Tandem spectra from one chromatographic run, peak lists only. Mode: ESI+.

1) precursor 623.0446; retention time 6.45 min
major [>20%]:
540.0062; 477.9903; 393.9722
minor [<20%]:
475.9964; 558.0171; 455.9913; 415.9702; 541.0065; 413.9802; 351.9625; 269.9385; 331.9489; 457.9847; 353.9577; 478.9818; 267.9410; 542.0050

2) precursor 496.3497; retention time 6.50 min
major [>20%]:
184.0735; 104.1065
minor [<20%]:
496.3481; 86.0959; 258.1111; 125.0026; 478.3311; 185.0769; 438.1962

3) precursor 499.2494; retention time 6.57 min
major [>20%]:
338.1544; 380.2029; 406.1806; 238.1023; 381.2067; 320.1452
minor [<20%]:
321.1511; 339.1592; 407.1842; 306.1262; 346.1315; 364.1330; 337.1422; 184.0733; 104.1076; 239.1041; 340.1655; 408.1892; 250.1032; 496.3519; 292.1516; 382.2042; 281.1574; 276.1150; 280.1474; 265.1264; 120.0434; 310.7184

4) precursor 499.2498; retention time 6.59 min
major [>20%]:
338.1563; 380.2033; 406.1820; 320.1452; 339.1559; 238.1037
minor [<20%]:
407.1840; 346.1208; 381.1992; 378.1869; 280.1534; 321.1444; 237.1048; 306.1286; 364.1312; 265.0848; 92.0506; 121.0664; 469.3633; 264.1199

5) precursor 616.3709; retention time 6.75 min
major [>20%]:
540.0023; 558.0152; 373.9611; 80.9488; 475.9923; 495.3538; 496.3405; 457.9862; 597.3139

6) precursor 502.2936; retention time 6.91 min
major [>20%]:
451.2721; 433.2613; 415.2514; 452.2778; 397.2430; 434.2660
minor [<20%]:
416.2551; 398.2467; 455.2623; 184.0741; 399.2506; 469.2818; 453.2745; 435.2589; 84.9601; 419.2447; 401.2366; 433.2176

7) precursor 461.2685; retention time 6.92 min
major [>20%]:
433.2620; 451.2737; 415.2519; 397.2445; 452.2739
minor [<20%]:
434.2617; 398.2398; 149.0969; 416.2518; 453.2740; 437.2534; 436.2700; 235.1677; 168.1064

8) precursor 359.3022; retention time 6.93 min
major [>20%]:
95.0849; 149.1327; 121.1014; 107.0855; 109.1012; 135.1170; 93.0693; 81.0700; 147.1173; 163.1470; 175.1490; 67.0548; 133.1010; 145.1006; 161.1322; 119.0864; 149.0950
minor [<20%]:
137.1304; 203.1762; 189.1636; 83.0857; 359.2978; 177.1642; 105.0695; 123.1182; 79.0544; 263.2010; 135.0825

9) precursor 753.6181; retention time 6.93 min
major [>20%]:
359.2945; 360.2969
minor [<20%]:
341.2832; 323.2738; 195.1375; 135.1161; 149.1326; 245.2266; 361.2981; 249.1868; 205.1594; 163.1462; 263.2047; 223.1718; 177.1638; 209.1527; 109.1000; 169.1217; 237.1861; 219.1756; 205.1923; 342.2869; 217.1935; 221.1540; 324.2752; 121.1007; 151.1474; 191.1797

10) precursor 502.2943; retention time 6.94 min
major [>20%]:
451.2737; 433.2637; 415.2524; 397.2419; 452.2754
minor [<20%]:
434.2661; 416.2544; 398.2441; 469.2825; 435.2649; 453.2860

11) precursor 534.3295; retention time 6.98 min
major [>20%]:
451.2685; 516.3119; 433.2686; 415.2586; 421.2679; 184.0694; 104.1078; 422.2705; 303.2321; 493.3387

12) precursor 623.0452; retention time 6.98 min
major [>20%]:
540.0051; 477.9897; 558.0151
minor [<20%]:
393.9691; 475.9972; 455.9835; 415.9721; 395.9660; 478.9887; 541.0099; 413.9761; 353.9552; 269.9366; 331.9529; 168.0031; 602.0250

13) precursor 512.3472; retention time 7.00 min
major [>20%]:
494.3254; 341.2836; 323.2728; 236.0944; 135.1172; 121.1009; 177.1274; 95.0854; 154.0506; 191.1441; 218.0822; 149.1306; 495.3313; 250.1122; 189.1638; 136.0406; 109.1016; 163.1482; 133.1019
minor [<20%]:
318.1729; 147.1159; 213.1613; 412.2513; 262.1071; 107.0825; 231.1735; 304.1512; 187.1479

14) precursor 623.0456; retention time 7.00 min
major [>20%]:
540.0045; 558.0189; 477.9907; 393.9710
minor [<20%]:
455.9885; 475.9929; 415.9720; 413.9749; 541.0114; 331.9630; 478.9950; 457.9775; 248.9769; 351.9568; 395.9717; 333.9498; 559.0286

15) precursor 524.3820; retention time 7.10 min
major [>20%]:
184.0739; 104.1074
minor [<20%]:
341.3061; 185.0730; 125.0014; 86.0969; 354.3036; 105.1095

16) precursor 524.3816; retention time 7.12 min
major [>20%]:
184.0737; 104.1075
minor [<20%]:
341.3027; 185.0741; 125.0006; 506.3581; 88.0391; 86.0951; 155.0083; 267.2734; 105.1108; 58.9617; 463.3062; 521.2690

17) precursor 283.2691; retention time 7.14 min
major [>20%]:
93.0701; 107.0860; 83.0856; 69.0704; 95.0855; 79.0548; 97.0646; 121.1015; 81.0706; 135.1162; 67.0554; 91.0539; 97.1010; 139.1123; 109.1023; 149.1327; 111.0802
minor [<20%]:
83.0497; 71.0848; 163.1471; 125.0949; 105.0697; 111.1177; 77.0392; 96.0894; 73.0659; 94.0757; 123.1168

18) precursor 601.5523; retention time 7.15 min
major [>20%]:
265.2531; 283.2632; 247.2433; 153.1274
minor [<20%]:
185.1531; 181.1598; 284.2679; 167.1422; 139.1125; 149.1325; 135.1165; 177.1626; 125.0957; 109.1010; 163.1479; 266.2568; 111.1169; 85.1010; 195.1757; 227.2002; 107.0854; 95.0860; 121.1000; 157.1223; 123.1181; 111.0810; 171.1381; 199.1689

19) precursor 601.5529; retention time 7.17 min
major [>20%]:
265.2537; 283.2625; 247.2424; 167.1430; 284.2679
minor [<20%]:
149.1317; 248.2463; 266.2539; 185.1544; 163.1471; 139.1123; 177.1630; 85.1014; 121.1009; 153.1288; 227.2012; 125.0947; 213.1848; 129.0905; 171.1375; 191.1793; 109.1020; 135.1163; 199.1701; 181.1596; 143.1079; 157.1248; 151.1493

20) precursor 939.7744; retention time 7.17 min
major [>20%]:
639.4860; 640.4903
minor [<20%]:
641.4920; 357.2299; 345.2355; 375.2499; 643.4776

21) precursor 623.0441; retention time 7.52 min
major [>20%]:
540.0064; 477.9936; 558.0170; 455.9884; 393.9740
minor [<20%]:
541.0096; 413.9747; 475.9892; 415.9731; 351.9609; 331.9539; 289.9505; 416.9679; 290.9241; 478.9973; 559.0223; 391.9774; 411.9798; 267.9423

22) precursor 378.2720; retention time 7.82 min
major [>20%]:
136.0391; 108.0450; 378.2668
minor [<20%]:
360.2557; 110.0613; 138.0548; 80.0508; 71.0840; 154.0515; 109.0479; 96.0898

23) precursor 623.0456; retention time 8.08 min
major [>20%]:
540.0052; 477.9864; 558.0161; 415.9727; 475.9940
minor [<20%]:
455.9925; 413.9793; 351.9626; 541.0046; 331.9587; 289.9426; 393.9646; 395.9614; 391.9801; 329.9584; 457.9888; 411.9814; 354.9343

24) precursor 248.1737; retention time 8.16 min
major [>20%]:
124.0867; 148.0861
minor [<20%]:
107.0619; 125.0873; 165.1147; 83.0594; 116.9690; 167.0919

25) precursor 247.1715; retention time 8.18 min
major [>20%]:
124.0866
minor [<20%]:
148.0862; 165.1134; 221.1516; 125.0873; 107.0637; 206.1342; 190.1139

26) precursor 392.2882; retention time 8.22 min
major [>20%]:
136.0392; 108.0440
minor [<20%]:
110.0603; 374.2724; 83.0869; 137.0435; 80.0478; 348.2811; 109.1053; 220.1007; 85.1016; 95.0868; 164.0326; 154.0491; 138.0520; 137.1275; 239.2401; 96.0890

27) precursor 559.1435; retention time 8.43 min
major [>20%]:
184.8871; 227.0371; 390.9618

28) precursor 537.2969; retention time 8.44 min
major [>20%]:
535.2734; 355.0710; 285.0099; 223.0641; 356.0676; 73.0468; 437.2713; 509.2951; 299.0594; 357.0652; 267.0028; 449.2359; 508.2431; 224.0638; 297.0869; 268.9792
minor [<20%]:
510.2947; 303.0266; 285.9966; 371.0999; 281.0498; 287.0020; 288.0188; 341.0152; 167.0561; 225.0401; 249.1153; 283.0404

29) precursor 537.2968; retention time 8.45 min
major [>20%]:
509.2972; 535.2697; 225.0431; 266.9983; 355.0698; 223.0633; 73.0455; 285.0182; 510.2933; 437.2654; 508.2465; 281.0531; 356.0741; 299.0616; 507.2662; 224.0690; 268.9950; 311.2996
minor [<20%]:
449.2380; 509.2497; 167.0530; 438.2762; 227.0239; 357.0726; 447.2236; 80.9489; 237.1115; 287.0097

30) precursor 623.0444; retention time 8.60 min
major [>20%]:
540.0082; 477.9896; 558.0132
minor [<20%]:
475.9887; 455.9944; 393.9714; 415.9661; 331.9561; 290.9296; 541.0068; 520.0006; 457.9816; 269.9373; 413.9766

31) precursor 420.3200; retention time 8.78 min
major [>20%]:
136.0395; 108.0445
minor [<20%]:
402.2993; 154.0506; 110.0599; 97.1023; 376.3165; 95.0861; 184.8898; 90.9773; 86.1068; 109.1014; 403.3040; 138.0526; 139.0591; 255.2125; 164.0330; 72.0906; 242.8436; 137.0420

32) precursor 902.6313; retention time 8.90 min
major [>20%]:
492.3109; 493.3070
minor [<20%]:
357.2789; 339.2656; 867.6044; 848.5747; 510.3182; 494.3318; 868.6006; 884.6050; 432.8368

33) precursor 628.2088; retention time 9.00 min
major [>20%]:
355.0692; 223.0645; 356.0731; 285.0094; 299.0603; 371.1039; 359.0269
minor [<20%]:
429.0878; 225.0430; 360.0306; 357.0717; 373.0840; 301.0594; 341.0194; 298.0905; 224.0657; 300.0642; 82.9460; 287.0080; 143.0196; 177.0983

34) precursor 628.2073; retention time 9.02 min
major [>20%]:
355.0718; 223.0646; 299.0604; 356.0674; 224.0662; 285.0096; 357.0678
minor [<20%]:
371.1027; 359.0247; 266.9979; 281.0518; 373.0958; 358.0681; 342.0121; 225.0534; 227.0200; 430.0843; 445.3711; 167.0541; 360.0377

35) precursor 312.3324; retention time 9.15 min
major [>20%]:
88.0763; 102.0921; 83.0840; 114.0896; 69.0710; 85.1029; 72.0819
minor [<20%]:
149.1316; 100.0766; 81.0689; 67.0546; 184.8875; 172.1681; 153.1291

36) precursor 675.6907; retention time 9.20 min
major [>20%]:
338.3418; 339.3440
minor [<20%]:
321.3143; 303.3051; 322.3177; 149.1328; 135.1174; 226.2140; 111.1184; 109.1008; 137.1342; 177.1638; 184.1686; 170.1542; 304.3072; 97.1021; 191.1814; 125.1316; 85.1011; 121.1016; 254.2446; 268.2615; 95.0848; 125.0967; 212.2003; 156.1376; 100.0752; 198.1872

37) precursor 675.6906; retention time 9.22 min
major [>20%]:
338.3418; 321.3156; 339.3451
minor [<20%]:
303.3038; 97.1005; 114.0918; 322.3173; 95.0857; 83.0860; 135.1173; 149.1327; 111.1169; 109.1001; 268.2629; 139.1123; 240.2314; 226.2173; 125.0958; 184.1709; 304.3073; 163.1479; 123.1159; 128.1074; 107.0850; 212.2001; 254.2476; 219.2122; 177.1646

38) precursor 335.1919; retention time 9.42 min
major [>20%]:
97.1009; 121.1014; 135.1165; 95.0848; 83.0855; 100.0758; 111.1160; 69.0708; 111.0801; 149.1314; 93.0695; 114.0925; 107.0843; 163.1480; 128.1066; 321.3134; 97.0647; 303.3062; 81.0695; 125.0954; 109.1010; 139.1122
minor [<20%]:
153.1288; 142.1223; 85.1018; 125.1318; 71.0857; 86.0591

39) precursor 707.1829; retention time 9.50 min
major [>20%]:
357.0691; 373.1003; 355.0675; 223.0660; 225.0596; 359.0351; 266.9942; 343.0118; 506.6765; 367.1676; 80.9494; 358.0625; 372.1000; 242.8408; 360.0456; 431.0987; 251.0921; 299.0856

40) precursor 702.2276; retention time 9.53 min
major [>20%]:
355.0689; 223.0634; 359.0283; 445.1198; 371.0999; 297.0796; 299.0573; 430.0895; 356.0674
minor [<20%]:
285.0073; 357.0743; 429.0881; 358.0632; 225.0451; 373.0965; 266.9994; 346.7796; 281.0489; 357.2830; 267.9966; 224.0646; 80.9489; 431.0872; 300.0658; 341.0160; 286.0130; 206.8897

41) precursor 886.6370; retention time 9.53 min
major [>20%]:
494.3273; 495.3283; 357.2749
minor [<20%]:
341.2906; 850.6021; 496.3348; 884.5949; 851.5997; 384.7402; 342.2896; 460.1751

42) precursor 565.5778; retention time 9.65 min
major [>20%]:
310.3114; 282.2788; 327.3404
minor [<20%]:
283.2785; 299.3089; 82.9455; 281.3039; 311.3130; 309.3273; 328.3409; 284.8118; 209.0774; 310.1239; 184.8904; 181.0826; 295.1562

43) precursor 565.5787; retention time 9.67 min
major [>20%]:
282.2795; 310.3125; 327.3376; 309.3261; 299.3050
minor [<20%]:
311.3164; 283.2823; 300.3116; 281.2961; 184.8898; 284.8144; 90.9761; 125.0949; 565.5732; 284.2891; 82.9431; 95.0867

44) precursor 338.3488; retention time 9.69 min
major [>20%]:
83.0855; 69.0697; 95.0860; 81.0700; 107.0849; 97.1008; 93.0702; 100.0759; 135.1168; 97.0648; 114.0913; 121.1007; 109.1025; 86.0599; 79.0540; 149.1328; 71.0851
minor [<20%]:
125.0967; 86.0979; 111.0801; 67.0540; 128.1091; 85.1014; 83.0474; 123.1183; 91.0537; 84.0877; 163.1470

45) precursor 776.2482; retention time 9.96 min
major [>20%]:
355.0727; 357.0671; 371.1036; 359.0276; 356.0676; 429.0893; 430.0885; 299.0673
minor [<20%]:
223.0614; 431.0867; 281.0491; 297.0883; 445.1158; 415.0367; 358.0658; 360.0281; 372.1039; 345.1710; 341.0190; 531.4693; 225.0488; 373.0984; 287.0104; 82.9443; 446.1191; 223.1048; 359.0692; 446.7244

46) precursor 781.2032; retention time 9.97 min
major [>20%]:
355.0675; 357.0664; 356.0657; 371.1041; 299.0571; 360.0302; 341.0233; 297.0826; 429.0884; 358.0698; 431.0872; 359.0303; 374.1034; 301.0593; 223.0655; 373.0955
minor [<20%]:
361.0249; 432.0824; 224.0629; 430.0895; 342.7755; 282.0526; 359.0631; 300.0571; 343.0116; 286.0219; 266.9976; 225.0478

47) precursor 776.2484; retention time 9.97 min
major [>20%]:
355.0713; 371.0998; 223.0643; 429.0898; 299.0633; 356.0754; 359.0261
minor [<20%]:
357.0704; 445.1187; 281.0510; 300.0600; 297.0806; 372.1005; 430.0826; 360.0274; 431.0831; 447.1179; 341.0163; 358.0666; 503.1072; 416.0461; 374.0944; 373.0826; 80.9480; 285.0069; 361.0312; 284.8156; 282.0533

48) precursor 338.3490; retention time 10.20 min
major [>20%]:
83.0854; 69.0699; 97.0651; 97.1014; 95.0849; 81.0704; 93.0695; 107.0862; 121.1006; 109.1012; 114.0920; 125.0964; 135.1170; 111.0795; 100.0754; 79.0545; 86.0606; 111.1169; 128.1061
minor [<20%]:
149.1330; 139.1106; 83.0487; 338.3455; 67.0557; 94.0724; 105.0712; 123.1155; 71.0863

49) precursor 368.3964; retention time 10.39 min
major [>20%]:
102.0912; 88.0750; 121.1011; 144.1357; 116.1069; 237.1116

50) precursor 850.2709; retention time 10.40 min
major [>20%]:
355.0711; 371.1017; 359.0267; 429.0892; 356.0725; 357.0704; 372.1042; 223.0639; 299.0613
minor [<20%]:
445.1204; 297.0861; 430.0869; 373.0983; 431.0900; 281.0511; 447.1191; 446.1211; 415.0415; 300.0628; 361.0247; 504.1063; 301.0579; 341.0229; 374.1036; 225.0470; 149.0448; 360.0321; 503.1029

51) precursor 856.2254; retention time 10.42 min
major [>20%]:
357.0674; 355.0732; 356.0719; 373.1010; 358.0630; 372.1020; 371.0998; 224.0695; 299.0670; 447.1176; 431.0811; 223.0636; 361.0348; 429.0899; 432.0856; 301.0603; 374.1062; 519.2634; 359.0581
minor [<20%]:
359.0299; 190.9010; 504.1102; 300.0646; 446.1226; 417.0494; 445.1165; 225.0688; 362.0327

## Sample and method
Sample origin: Homo sapiens
Acquired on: maXis
Preparation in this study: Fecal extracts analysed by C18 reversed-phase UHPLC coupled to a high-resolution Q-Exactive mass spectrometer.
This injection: material: feces; clinical group: ulcerative colitis
Data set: IBD Severity Part 2 Human Samples
